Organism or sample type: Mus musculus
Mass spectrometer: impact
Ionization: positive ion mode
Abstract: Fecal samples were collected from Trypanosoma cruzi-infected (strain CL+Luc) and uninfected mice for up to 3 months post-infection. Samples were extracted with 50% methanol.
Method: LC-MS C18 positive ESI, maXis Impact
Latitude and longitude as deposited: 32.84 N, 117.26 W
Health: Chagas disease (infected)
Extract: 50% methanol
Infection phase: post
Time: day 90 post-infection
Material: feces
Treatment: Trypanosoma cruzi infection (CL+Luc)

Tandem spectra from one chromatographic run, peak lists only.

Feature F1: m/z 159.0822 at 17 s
BEGIN PEAKS
[60.0906, 257]
[70.0739, 210]
[84.0865, 208]
[85.0200, 271]
[86.9988, 162]
[101.0660, 356]
[102.0986, 240]
[103.0304, 903]
[105.0096, 349]
[113.0768, 201]
[115.0309, 388]
[119.0218, 175]
[121.0386, 391]
[131.0255, 376]
[133.0406, 999]
[138.9709, 321]
[151.0503, 372]
[156.9815, 456]
END PEAKS

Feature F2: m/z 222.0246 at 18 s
BEGIN PEAKS
[120.0263, 209]
[126.9798, 161]
[135.0044, 236]
[138.0616, 164]
[144.9894, 401]
[149.0171, 164]
[152.9859, 256]
[153.0170, 291]
[162.9999, 999]
[164.0006, 168]
[164.9960, 157]
[170.9961, 385]
[171.0294, 373]
[174.9918, 304]
[189.0068, 700]
[189.0412, 817]
[190.9953, 330]
[218.9869, 218]
END PEAKS

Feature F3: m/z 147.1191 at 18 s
BEGIN PEAKS
[67.0596, 40]
[84.0517, 547]
[84.0883, 999]
[86.9999, 46]
[87.0512, 63]
END PEAKS

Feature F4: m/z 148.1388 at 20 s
BEGIN PEAKS
[68.9902, 134]
[84.0520, 584]
[84.0883, 999]
[85.0905, 68]
[86.9999, 310]
[100.0328, 89]
[102.0625, 45]
[105.0102, 336]
[110.0162, 42]
[118.0414, 65]
[123.0195, 182]
[128.0251, 197]
[146.0376, 66]
[148.1385, 260]
END PEAKS

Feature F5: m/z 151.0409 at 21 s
BEGIN PEAKS
[68.9898, 203]
[82.0210, 164]
[86.9997, 787]
[88.0009, 91]
[88.9969, 68]
[96.9949, 97]
[100.0306, 218]
[105.0099, 999]
[106.0109, 107]
[107.0078, 71]
[110.0146, 158]
[118.0407, 149]
[123.0197, 445]
[125.0180, 42]
[128.0255, 413]
[129.0261, 44]
[146.0356, 219]
[147.0370, 44]
END PEAKS

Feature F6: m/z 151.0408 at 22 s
BEGIN PEAKS
[68.9903, 269]
[82.0214, 152]
[86.9995, 943]
[88.0002, 63]
[88.9974, 89]
[95.0671, 49]
[96.9950, 195]
[100.0303, 231]
[105.0096, 999]
[106.0114, 119]
[107.0069, 129]
[110.0155, 205]
[118.0405, 190]
[123.0201, 539]
[125.0171, 69]
[128.0251, 471]
[129.0273, 59]
[146.0359, 266]
END PEAKS

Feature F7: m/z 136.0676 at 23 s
BEGIN PEAKS
[92.0309, 207]
[94.0469, 67]
[109.0557, 67]
[110.0413, 131]
[119.0410, 999]
[120.0434, 52]
[121.0455, 49]
[136.0675, 534]
END PEAKS

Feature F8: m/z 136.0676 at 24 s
BEGIN PEAKS
[92.0307, 225]
[93.0515, 76]
[94.0464, 92]
[109.0595, 52]
[119.0411, 999]
[120.0453, 82]
[121.0455, 52]
[136.0676, 672]
END PEAKS

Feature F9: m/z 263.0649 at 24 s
BEGIN PEAKS
[98.9811, 487]
[116.9938, 259]
[122.0776, 634]
[129.0097, 285]
[131.0247, 298]
[143.0250, 293]
[144.0533, 289]
[147.0196, 511]
[155.0248, 350]
[162.9990, 513]
[171.0197, 282]
[173.0355, 547]
[185.0346, 269]
[189.0396, 315]
[190.9931, 889]
[200.9767, 273]
[218.9877, 999]
[229.0440, 256]
END PEAKS

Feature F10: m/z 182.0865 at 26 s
BEGIN PEAKS
[91.0608, 999]
[92.0623, 61]
[95.0556, 383]
[97.9768, 59]
[105.0506, 158]
[107.0555, 168]
[113.0148, 88]
[119.0556, 623]
[120.0594, 63]
[123.0502, 547]
[131.0248, 232]
[135.0961, 59]
[136.0824, 895]
[147.0523, 67]
[149.0358, 270]
[156.9797, 88]
[163.9982, 76]
[174.9895, 116]
END PEAKS

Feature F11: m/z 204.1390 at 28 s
BEGIN PEAKS
[71.0676, 164]
[84.0869, 130]
[110.9838, 73]
[128.9931, 71]
[131.0241, 82]
[134.0893, 140]
[138.9952, 114]
[156.9796, 143]
[157.0063, 203]
[158.1344, 999]
[164.9751, 270]
[174.9903, 212]
[177.0297, 110]
[182.9850, 479]
[191.0096, 69]
[195.0401, 72]
[200.9949, 221]
[204.1389, 269]
END PEAKS

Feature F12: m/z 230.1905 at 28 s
BEGIN PEAKS
[84.0883, 93]
[100.0825, 999]
[105.0101, 80]
[112.0570, 89]
[114.0972, 113]
[117.0075, 64]
[131.0240, 82]
[149.0329, 61]
[150.1177, 74]
[162.0596, 68]
[177.0281, 84]
[187.0135, 80]
[188.0193, 87]
[188.1064, 123]
[205.0226, 204]
[213.1615, 77]
[228.1413, 63]
[230.1900, 106]
END PEAKS

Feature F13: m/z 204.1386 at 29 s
BEGIN PEAKS
[71.0555, 122]
[71.0690, 127]
[88.0939, 131]
[120.9855, 154]
[128.9921, 99]
[134.0900, 105]
[138.9967, 281]
[154.9923, 113]
[156.9840, 100]
[157.0066, 275]
[158.1338, 999]
[159.1361, 94]
[164.9766, 158]
[173.0033, 119]
[174.9900, 221]
[182.9851, 575]
[200.9957, 290]
[204.1382, 335]
END PEAKS

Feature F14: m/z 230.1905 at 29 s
BEGIN PEAKS
[84.0886, 59]
[84.9664, 43]
[100.0823, 999]
[105.0097, 75]
[114.0969, 115]
[150.1175, 57]
[151.0451, 44]
[159.0191, 51]
[161.0438, 49]
[171.1532, 55]
[177.0279, 45]
[186.0809, 70]
[187.0141, 67]
[188.1068, 56]
[205.0224, 120]
[213.1652, 73]
[228.1431, 47]
[230.1912, 110]
END PEAKS

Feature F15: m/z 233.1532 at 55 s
BEGIN PEAKS
[74.0675, 999]
[86.1032, 422]
[128.1118, 278]
[132.0225, 310]
[158.9317, 735]
[169.9380, 324]
[186.9381, 524]
[198.9337, 767]
[200.9486, 274]
[216.9435, 890]
END PEAKS

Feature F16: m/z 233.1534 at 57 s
BEGIN PEAKS
[74.0684, 339]
[86.1048, 624]
[98.9808, 360]
[104.0595, 321]
[158.9335, 999]
[168.9304, 407]
[174.9886, 389]
[186.9377, 553]
[194.9497, 389]
[198.9348, 999]
[203.9391, 450]
[204.9503, 546]
[216.9430, 845]
END PEAKS

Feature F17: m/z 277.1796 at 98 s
BEGIN PEAKS
[100.0818, 127]
[118.0930, 155]
[198.9344, 77]
[203.9426, 50]
[216.9468, 169]
[234.9564, 999]
[235.9568, 136]
[236.9532, 77]
[248.9438, 59]
[252.9666, 278]
[254.9672, 49]
[266.9551, 59]
END PEAKS

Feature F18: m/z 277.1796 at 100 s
BEGIN PEAKS
[100.0832, 132]
[118.0938, 65]
[136.0830, 41]
[198.9355, 93]
[216.9445, 144]
[234.9560, 999]
[235.9543, 134]
[236.9583, 96]
[252.9671, 302]
[253.9644, 60]
END PEAKS

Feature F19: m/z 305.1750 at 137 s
BEGIN PEAKS
[82.0710, 83]
[84.0887, 119]
[86.1028, 179]
[100.0831, 999]
[101.0861, 75]
[132.1076, 127]
[137.1137, 251]
[145.1020, 71]
[146.0875, 441]
[156.0725, 83]
[221.1689, 93]
[227.8858, 81]
[245.8936, 76]
[259.1692, 75]
[263.9102, 476]
[264.2108, 177]
[264.9088, 77]
[281.9192, 88]
END PEAKS

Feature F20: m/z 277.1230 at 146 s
BEGIN PEAKS
[107.0550, 71]
[168.0865, 91]
[186.0973, 50]
[198.9364, 93]
[206.1232, 48]
[216.9447, 153]
[234.9551, 999]
[235.9558, 102]
[252.9662, 244]
[253.9643, 55]
END PEAKS

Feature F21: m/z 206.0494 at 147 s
BEGIN PEAKS
[104.0562, 44]
[105.0411, 45]
[132.0505, 916]
[133.0531, 49]
[156.9790, 55]
[160.0454, 183]
[174.9904, 186]
[178.0549, 999]
[179.0584, 57]
[184.9732, 57]
[206.0499, 44]
END PEAKS

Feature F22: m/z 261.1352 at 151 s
BEGIN PEAKS
[142.0717, 288]
[143.0743, 92]
[145.0820, 82]
[170.0654, 999]
[171.0704, 85]
[188.0760, 297]
[202.1472, 50]
[230.9363, 57]
[231.9362, 49]
[234.9570, 262]
[235.9563, 52]
[236.9564, 82]
[244.9402, 232]
[248.0471, 75]
[248.9486, 89]
[252.9704, 71]
[258.0313, 54]
[261.1372, 356]
END PEAKS

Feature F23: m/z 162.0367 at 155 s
BEGIN PEAKS
[89.0444, 259]
[105.0522, 51]
[106.0712, 56]
[107.0564, 95]
[116.0558, 999]
[117.0619, 126]
[128.0317, 72]
[133.0585, 83]
[133.9864, 60]
[134.0656, 443]
[142.9928, 66]
[143.0426, 71]
[144.0503, 820]
[145.0574, 154]
[146.0642, 69]
[148.0414, 66]
END PEAKS

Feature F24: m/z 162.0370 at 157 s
BEGIN PEAKS
[79.0623, 46]
[89.0452, 377]
[91.0611, 54]
[106.0710, 64]
[107.0559, 130]
[116.0555, 999]
[117.0601, 117]
[128.0308, 47]
[133.0580, 88]
[134.0659, 380]
[144.0503, 643]
[145.0564, 103]
[146.0649, 51]
[148.0451, 47]
END PEAKS

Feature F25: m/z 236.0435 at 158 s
BEGIN PEAKS
[116.0552, 88]
[134.0660, 135]
[144.0503, 209]
[146.0663, 41]
[148.0444, 43]
[162.0602, 999]
[163.0633, 62]
[190.0537, 53]
[192.0374, 70]
[202.0227, 82]
[210.0480, 120]
[220.0345, 123]
[228.0582, 101]
END PEAKS

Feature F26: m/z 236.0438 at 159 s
BEGIN PEAKS
[116.0550, 115]
[134.0651, 101]
[144.0499, 182]
[148.0435, 53]
[162.0603, 999]
[163.0632, 112]
[192.0366, 83]
[202.0226, 60]
[208.0330, 48]
[210.0482, 158]
[220.0334, 105]
[228.0583, 105]
[233.9875, 43]
END PEAKS

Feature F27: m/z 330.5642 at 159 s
BEGIN PEAKS
[144.0503, 48]
[162.0606, 999]
[163.0638, 82]
[190.0545, 50]
[202.0225, 61]
[208.0649, 52]
[210.0483, 79]
[220.0329, 92]
[228.0588, 69]
[238.0430, 136]
[246.0119, 54]
[254.0378, 66]
[256.0534, 151]
[264.0219, 156]
[282.0324, 402]
[300.0421, 59]
END PEAKS

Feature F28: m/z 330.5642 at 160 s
BEGIN PEAKS
[134.0658, 42]
[144.0501, 41]
[162.0603, 999]
[163.0636, 93]
[190.0545, 44]
[192.0386, 41]
[202.0222, 64]
[208.0651, 45]
[210.0484, 82]
[220.0327, 86]
[228.0587, 65]
[238.0427, 145]
[246.0118, 57]
[254.0375, 77]
[256.0532, 153]
[264.0216, 151]
[282.0323, 380]
[300.0425, 66]
END PEAKS

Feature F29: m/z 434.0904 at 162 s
BEGIN PEAKS
[162.0604, 604]
[163.0633, 62]
[190.0550, 101]
[208.0649, 128]
[230.0467, 999]
[231.0495, 60]
[246.0109, 44]
[256.0529, 41]
[264.0221, 122]
[282.0324, 376]
[283.0357, 48]
[300.0427, 66]
END PEAKS

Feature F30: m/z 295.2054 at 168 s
BEGIN PEAKS
[102.0982, 107]
[107.0557, 930]
[136.0807, 125]
[149.0656, 236]
[161.1141, 111]
[162.0595, 157]
[206.1222, 999]
[207.1267, 140]
[208.0594, 190]
[224.0543, 101]
[226.0507, 100]
[234.0363, 84]
[238.0431, 71]
[252.0486, 223]
[278.1786, 659]
[279.1819, 108]
[282.0352, 76]
[295.2042, 77]
END PEAKS

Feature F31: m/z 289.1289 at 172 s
BEGIN PEAKS
[72.0894, 100]
[84.0878, 119]
[146.0636, 121]
[156.0874, 155]
[162.0616, 134]
[183.0958, 119]
[210.0468, 174]
[211.0935, 98]
[217.1095, 999]
[218.1164, 122]
[220.0343, 126]
[228.0594, 209]
[229.1036, 93]
[238.0428, 274]
[254.0393, 178]
[256.0521, 178]
[282.0339, 353]
[289.1306, 636]
END PEAKS

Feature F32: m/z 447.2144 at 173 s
BEGIN PEAKS
[145.0343, 398]
[175.0434, 124]
[177.0600, 999]
[178.0635, 98]
[195.0699, 53]
[282.0292, 41]
[311.0924, 87]
END PEAKS

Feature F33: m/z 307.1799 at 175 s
BEGIN PEAKS
[70.0734, 999]
[84.0903, 108]
[100.0280, 109]
[107.0590, 80]
[110.0786, 115]
[112.0921, 635]
[137.0646, 360]
[146.0319, 124]
[146.0661, 151]
[162.0614, 136]
[170.0989, 112]
[203.0392, 434]
[221.0489, 359]
[263.9037, 103]
[264.2115, 105]
[282.0303, 160]
[305.1578, 97]
[307.1788, 120]
END PEAKS

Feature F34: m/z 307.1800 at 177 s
BEGIN PEAKS
[70.0728, 721]
[84.0874, 113]
[86.1047, 92]
[107.0559, 114]
[110.0777, 145]
[112.0939, 999]
[137.0654, 392]
[144.0853, 101]
[146.0675, 129]
[162.0619, 114]
[170.1027, 116]
[203.0411, 236]
[221.0489, 266]
[263.9088, 88]
[282.0334, 154]
[290.1573, 92]
[305.1561, 120]
[307.1769, 181]
END PEAKS

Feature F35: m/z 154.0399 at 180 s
BEGIN PEAKS
[75.0330, 67]
[101.0448, 62]
[117.0631, 122]
[128.0557, 999]
[129.0535, 157]
[144.0496, 81]
[145.0590, 136]
[146.0658, 910]
[148.0455, 84]
END PEAKS

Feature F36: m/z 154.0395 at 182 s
BEGIN PEAKS
[116.0569, 105]
[117.0635, 121]
[118.0723, 84]
[128.0557, 999]
[129.0605, 237]
[130.0684, 141]
[132.0494, 154]
[133.0554, 58]
[144.0496, 66]
[145.0549, 52]
[146.0654, 789]
END PEAKS

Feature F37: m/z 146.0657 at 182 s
BEGIN PEAKS
[91.0607, 159]
[105.0516, 89]
[117.0633, 124]
[118.0710, 67]
[128.0555, 999]
[129.0563, 339]
[130.0488, 61]
[130.0715, 67]
[132.0494, 65]
[146.0667, 457]
END PEAKS

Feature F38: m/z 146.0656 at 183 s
BEGIN PEAKS
[91.0613, 150]
[105.0517, 58]
[117.0626, 83]
[118.0707, 60]
[128.0555, 999]
[129.0582, 330]
[130.0488, 78]
[130.0712, 53]
[132.0496, 68]
[146.0659, 392]
END PEAKS

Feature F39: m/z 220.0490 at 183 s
BEGIN PEAKS
[91.0608, 52]
[107.0570, 99]
[118.0702, 78]
[128.0555, 399]
[129.0589, 67]
[130.0739, 61]
[132.0466, 58]
[144.0500, 56]
[146.0660, 999]
[147.0678, 88]
[148.0453, 49]
[162.0620, 211]
[174.0301, 112]
[184.0132, 126]
[186.0274, 48]
[202.0219, 289]
[204.0374, 61]
[210.0482, 45]
END PEAKS

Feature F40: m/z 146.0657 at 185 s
BEGIN PEAKS
[91.0610, 180]
[102.0528, 41]
[105.0521, 116]
[117.0642, 130]
[118.0701, 57]
[128.0554, 999]
[129.0587, 350]
[130.0693, 78]
[132.0511, 107]
[146.0660, 343]
END PEAKS

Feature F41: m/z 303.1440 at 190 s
BEGIN PEAKS
[107.0564, 87]
[116.0765, 79]
[130.0690, 87]
[132.0862, 183]
[146.0668, 61]
[159.0978, 470]
[160.1013, 81]
[170.0666, 84]
[175.0811, 116]
[196.1751, 116]
[208.1011, 72]
[214.1028, 78]
[231.1245, 999]
[232.1269, 73]
[239.0864, 68]
[283.1100, 93]
[285.1054, 99]
[303.1446, 714]
END PEAKS

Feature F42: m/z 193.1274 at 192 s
BEGIN PEAKS
[79.0628, 51]
[91.0614, 316]
[93.0773, 53]
[105.0515, 76]
[105.0765, 656]
[106.0791, 50]
[107.0545, 57]
[117.0745, 81]
[119.0908, 84]
[128.0553, 493]
[131.0911, 167]
[132.0500, 158]
[133.1069, 717]
[134.1112, 75]
[135.0505, 82]
[146.0660, 999]
[147.0702, 100]
[147.1226, 57]
END PEAKS

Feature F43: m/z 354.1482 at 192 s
BEGIN PEAKS
[122.0657, 167]
[130.0713, 668]
[134.0665, 317]
[136.0805, 271]
[150.0605, 855]
[152.0768, 999]
[163.0928, 424]
[207.0780, 215]
[225.0899, 327]
[249.1038, 339]
[263.1213, 162]
[267.0966, 338]
[275.1214, 225]
[279.1190, 157]
[280.1234, 155]
[281.1318, 314]
[285.1051, 662]
[293.1296, 257]
END PEAKS

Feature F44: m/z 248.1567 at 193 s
BEGIN PEAKS
[84.0878, 164]
[91.0605, 108]
[103.0601, 67]
[104.0672, 64]
[107.0562, 207]
[112.1180, 242]
[113.0778, 128]
[119.0551, 63]
[120.0633, 114]
[131.0549, 125]
[155.1234, 675]
[156.1266, 69]
[179.0904, 103]
[182.0773, 78]
[197.1003, 63]
[210.0731, 137]
[225.0957, 999]
[226.0994, 160]
END PEAKS

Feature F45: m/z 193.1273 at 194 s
BEGIN PEAKS
[91.0620, 156]
[93.0776, 42]
[105.0483, 46]
[105.0769, 283]
[107.0563, 68]
[118.0713, 95]
[128.0553, 545]
[129.0564, 65]
[131.0896, 76]
[132.0501, 113]
[133.1059, 120]
[135.0503, 113]
[146.0657, 999]
[147.0699, 95]
[191.1570, 60]
END PEAKS

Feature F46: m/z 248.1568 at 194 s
BEGIN PEAKS
[84.0881, 177]
[91.0618, 103]
[103.0605, 69]
[107.0554, 170]
[112.1187, 282]
[113.0775, 126]
[119.0564, 80]
[120.0632, 110]
[129.1447, 65]
[131.0547, 121]
[155.1237, 598]
[179.0901, 71]
[182.0786, 86]
[197.1011, 58]
[210.0720, 191]
[223.0344, 72]
[225.0960, 999]
[226.0976, 136]
END PEAKS

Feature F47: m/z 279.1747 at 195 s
BEGIN PEAKS
[84.0875, 86]
[86.1025, 213]
[103.0612, 126]
[107.0563, 116]
[120.0865, 762]
[130.0700, 100]
[133.1098, 85]
[159.0980, 80]
[163.0808, 109]
[175.0414, 104]
[191.0355, 105]
[191.0755, 463]
[193.0490, 999]
[194.0553, 128]
[209.0439, 277]
[223.0329, 116]
[235.9536, 117]
[237.0383, 240]
END PEAKS

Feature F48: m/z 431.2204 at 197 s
BEGIN PEAKS
[89.0670, 64]
[117.0417, 52]
[145.0344, 303]
[146.0378, 44]
[149.0644, 249]
[150.0663, 42]
[177.0595, 999]
[178.0645, 111]
[285.1032, 98]
[343.1202, 48]
[429.2435, 43]
END PEAKS

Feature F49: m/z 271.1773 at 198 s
BEGIN PEAKS
[84.0884, 252]
[107.0553, 999]
[108.0593, 91]
[112.1189, 461]
[113.0771, 93]
[121.0703, 138]
[129.1447, 62]
[133.0703, 82]
[135.0495, 185]
[148.0572, 72]
[150.0730, 530]
[151.0809, 109]
[155.1238, 628]
[163.0811, 290]
[165.0961, 309]
[191.0750, 541]
[201.1160, 93]
[206.1219, 120]
END PEAKS

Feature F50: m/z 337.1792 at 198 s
BEGIN PEAKS
[105.0774, 83]
[123.0504, 80]
[132.0870, 844]
[133.0896, 84]
[138.0971, 220]
[163.0909, 42]
[178.0917, 999]
[179.0948, 101]
[196.1028, 115]
[200.0945, 41]
END PEAKS

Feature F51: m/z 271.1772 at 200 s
BEGIN PEAKS
[84.0896, 130]
[107.0555, 999]
[108.0593, 61]
[112.1191, 343]
[113.0771, 78]
[121.0714, 59]
[129.1441, 86]
[135.0501, 184]
[148.0577, 60]
[150.0726, 456]
[151.0808, 82]
[155.1226, 417]
[163.0815, 229]
[165.0960, 252]
[191.0753, 483]
[201.1158, 53]
[206.1216, 115]
[229.2059, 51]
END PEAKS

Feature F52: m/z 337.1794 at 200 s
BEGIN PEAKS
[105.0767, 125]
[107.0550, 62]
[120.0852, 85]
[121.0709, 59]
[123.0503, 105]
[132.0876, 692]
[133.0897, 109]
[137.0656, 78]
[138.0960, 135]
[147.0511, 66]
[162.0612, 145]
[175.0456, 61]
[175.0822, 92]
[178.0910, 999]
[179.0950, 103]
[192.1063, 55]
[196.0980, 77]
[207.0690, 55]
END PEAKS

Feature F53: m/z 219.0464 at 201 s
BEGIN PEAKS
[105.0766, 74]
[109.1077, 75]
[123.0498, 999]
[131.0550, 73]
[161.0668, 75]
[162.0613, 119]
[166.0330, 139]
[175.0098, 78]
[175.0406, 124]
[179.0074, 92]
[181.0201, 74]
[184.0139, 64]
[187.0103, 72]
[197.0197, 123]
[205.0226, 102]
[211.0329, 82]
[215.0295, 144]
[217.0235, 69]
END PEAKS

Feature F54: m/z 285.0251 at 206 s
BEGIN PEAKS
[92.0562, 676]
[108.0508, 999]
[109.0541, 46]
[110.0659, 83]
[120.0625, 41]
[130.0221, 91]
[156.0172, 916]
END PEAKS

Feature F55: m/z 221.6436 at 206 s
BEGIN PEAKS
[91.0623, 45]
[107.0558, 999]
[108.0583, 95]
[116.0548, 53]
[123.0508, 93]
[134.0658, 48]
[144.0492, 120]
[162.0609, 523]
[163.0661, 74]
[206.1233, 233]
END PEAKS

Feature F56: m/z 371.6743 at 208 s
BEGIN PEAKS
[70.0734, 211]
[84.0518, 101]
[86.1034, 101]
[93.0531, 111]
[110.0780, 999]
[111.0618, 159]
[120.0871, 316]
[121.0495, 140]
[139.0556, 157]
[142.0378, 155]
[153.0719, 585]
[154.0701, 106]
[170.0981, 124]
[171.0269, 136]
[181.0666, 133]
[217.1381, 899]
[218.1432, 134]
[245.1330, 396]
END PEAKS

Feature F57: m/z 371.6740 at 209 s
BEGIN PEAKS
[70.0735, 161]
[83.0680, 94]
[84.0515, 125]
[86.1032, 106]
[93.0506, 92]
[110.0777, 980]
[111.0615, 120]
[120.0869, 240]
[121.0492, 104]
[139.0562, 122]
[142.0376, 141]
[153.0716, 601]
[170.0985, 154]
[171.0280, 131]
[181.0660, 228]
[217.1380, 999]
[218.1406, 128]
[245.1325, 339]
END PEAKS

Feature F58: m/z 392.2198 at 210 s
BEGIN PEAKS
[81.0518, 46]
[84.0907, 79]
[86.1035, 101]
[98.1030, 279]
[116.0767, 72]
[120.0867, 151]
[132.0894, 45]
[146.0671, 43]
[149.0635, 44]
[155.1247, 52]
[166.0953, 41]
[171.1555, 176]
[199.1500, 301]
[200.1508, 75]
[228.0540, 56]
[235.1229, 96]
[319.1763, 999]
[320.1796, 154]
END PEAKS

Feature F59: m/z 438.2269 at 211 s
BEGIN PEAKS
[72.0888, 55]
[86.0667, 90]
[86.1037, 158]
[107.0551, 106]
[132.0715, 445]
[142.0560, 46]
[147.0497, 166]
[149.0648, 51]
[205.1384, 126]
[206.1227, 999]
[220.1382, 84]
[223.1478, 56]
[225.1661, 48]
[245.1536, 189]
[276.2103, 72]
[277.1949, 155]
[294.2219, 104]
[425.2472, 140]
END PEAKS

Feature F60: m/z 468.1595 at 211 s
BEGIN PEAKS
[107.0557, 24]
[116.0773, 20]
[137.0657, 52]
[162.0817, 44]
[205.1401, 28]
[206.1222, 227]
[220.1357, 22]
[235.1467, 26]
[236.1328, 169]
[250.1488, 26]
[277.1977, 28]
[294.0353, 25]
[306.2182, 32]
[307.2086, 30]
[352.0776, 23]
[410.1188, 22]
[455.2578, 80]
[468.1595, 999]
END PEAKS

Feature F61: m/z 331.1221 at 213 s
BEGIN PEAKS
[121.0720, 99]
[123.0499, 356]
[145.1085, 54]
[149.0650, 999]
[150.0698, 77]
[152.0759, 378]
[153.0804, 85]
[161.0658, 462]
[170.0862, 184]
[175.0822, 62]
[177.0566, 55]
[214.0630, 67]
[225.0906, 64]
[259.1190, 232]
[280.0757, 66]
[283.1271, 54]
[295.1037, 87]
[313.1030, 59]
END PEAKS

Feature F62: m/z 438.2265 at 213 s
BEGIN PEAKS
[132.0717, 270]
[147.0495, 292]
[201.0595, 999]
[202.0631, 106]
[204.1075, 129]
[205.1386, 104]
[206.1220, 789]
[245.1542, 89]
[256.0644, 605]
[277.1946, 177]
[291.0689, 140]
[294.2206, 159]
[298.1123, 158]
[323.0949, 675]
[324.0985, 110]
[394.1681, 104]
[422.1622, 354]
[423.1644, 97]
END PEAKS

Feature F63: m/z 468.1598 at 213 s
BEGIN PEAKS
[86.1045, 52]
[107.0558, 62]
[116.0754, 60]
[137.0644, 133]
[147.0515, 50]
[149.0664, 49]
[156.0812, 41]
[162.0810, 58]
[177.0606, 67]
[205.1355, 51]
[206.1222, 686]
[235.1504, 42]
[236.1329, 312]
[250.1469, 132]
[294.2204, 60]
[307.2053, 60]
[455.2565, 235]
[468.1596, 999]
END PEAKS

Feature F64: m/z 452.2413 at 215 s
BEGIN PEAKS
[86.1034, 77]
[100.0826, 374]
[146.0867, 999]
[147.0902, 77]
[156.0713, 90]
[213.1636, 71]
[239.1797, 58]
[241.1595, 69]
[259.1693, 221]
END PEAKS

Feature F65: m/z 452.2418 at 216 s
BEGIN PEAKS
[86.1033, 86]
[100.0821, 354]
[146.0869, 999]
[147.0901, 92]
[156.0714, 68]
[213.1638, 63]
[241.1597, 59]
[259.1694, 194]
END PEAKS

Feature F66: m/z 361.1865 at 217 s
BEGIN PEAKS
[289.1664, 999]
[290.1706, 135]
[361.1854, 648]
END PEAKS

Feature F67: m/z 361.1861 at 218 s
BEGIN PEAKS
[120.0868, 53]
[289.1658, 999]
[290.1695, 129]
[361.1857, 701]
END PEAKS

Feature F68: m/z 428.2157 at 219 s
BEGIN PEAKS
[86.1040, 553]
[101.0786, 119]
[110.0773, 999]
[120.0877, 233]
[171.0277, 176]
[181.0993, 134]
[183.1181, 134]
[208.1117, 123]
[209.0961, 103]
[216.1280, 116]
[217.1393, 965]
[218.1427, 207]
[232.0764, 281]
[233.1698, 123]
[245.1337, 623]
[312.1082, 98]
[358.2189, 133]
[425.2172, 136]
END PEAKS

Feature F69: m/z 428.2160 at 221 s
BEGIN PEAKS
[70.0740, 162]
[84.0518, 143]
[86.1036, 484]
[101.0771, 190]
[110.0776, 999]
[111.0806, 97]
[120.0868, 332]
[121.0493, 100]
[154.0676, 100]
[159.0694, 105]
[171.0262, 124]
[181.1023, 103]
[208.1130, 132]
[216.1280, 395]
[217.1380, 857]
[218.1415, 148]
[232.0796, 279]
[245.1334, 513]
END PEAKS

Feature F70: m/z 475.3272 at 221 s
BEGIN PEAKS
[86.1039, 30]
[116.0770, 76]
[120.0867, 112]
[126.0274, 19]
[147.1209, 17]
[187.1493, 264]
[188.1526, 23]
[206.1217, 67]
[215.1438, 91]
[236.1319, 35]
[263.1431, 85]
[264.1451, 17]
[354.2316, 27]
[407.2262, 23]
[472.2829, 39]
[473.2406, 18]
[473.2818, 16]
[475.3278, 999]
END PEAKS

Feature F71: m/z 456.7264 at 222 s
BEGIN PEAKS
[86.1037, 294]
[110.0776, 838]
[120.0872, 274]
[124.0439, 153]
[143.1236, 999]
[144.1274, 140]
[154.0655, 171]
[171.1194, 215]
[217.1388, 736]
[218.1411, 165]
[232.0795, 325]
[245.1325, 556]
[263.0739, 174]
[308.0695, 142]
[323.0965, 183]
[329.1339, 138]
[454.2539, 164]
[454.3505, 217]
END PEAKS

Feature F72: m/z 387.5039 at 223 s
BEGIN PEAKS
[86.1033, 133]
[108.0513, 64]
[110.0775, 462]
[120.0861, 226]
[124.0816, 159]
[144.0848, 78]
[180.1069, 999]
[181.1079, 94]
[217.1376, 182]
[227.1219, 75]
[242.0644, 76]
[243.0481, 64]
[257.1084, 106]
[260.0744, 107]
[288.0656, 81]
[303.1747, 63]
[323.1225, 73]
[385.2196, 280]
END PEAKS

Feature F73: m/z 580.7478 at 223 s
BEGIN PEAKS
[86.1034, 179]
[110.0773, 999]
[116.0780, 108]
[120.0869, 171]
[130.0929, 135]
[154.0654, 107]
[162.0594, 97]
[176.0969, 333]
[180.1047, 105]
[217.1377, 231]
[245.1323, 294]
[263.1426, 125]
[288.0683, 174]
[289.1802, 406]
[317.1729, 127]
[373.1626, 159]
[401.1487, 165]
[521.1906, 173]
END PEAKS

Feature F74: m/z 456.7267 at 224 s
BEGIN PEAKS
[70.0735, 166]
[86.1030, 458]
[101.0784, 103]
[110.0777, 939]
[111.0809, 121]
[120.0866, 225]
[121.0491, 138]
[143.1238, 999]
[171.1178, 170]
[215.0565, 115]
[217.1383, 834]
[218.1412, 177]
[232.0794, 417]
[233.1702, 111]
[245.1313, 659]
[246.1342, 127]
[303.1378, 148]
[329.1278, 148]
END PEAKS
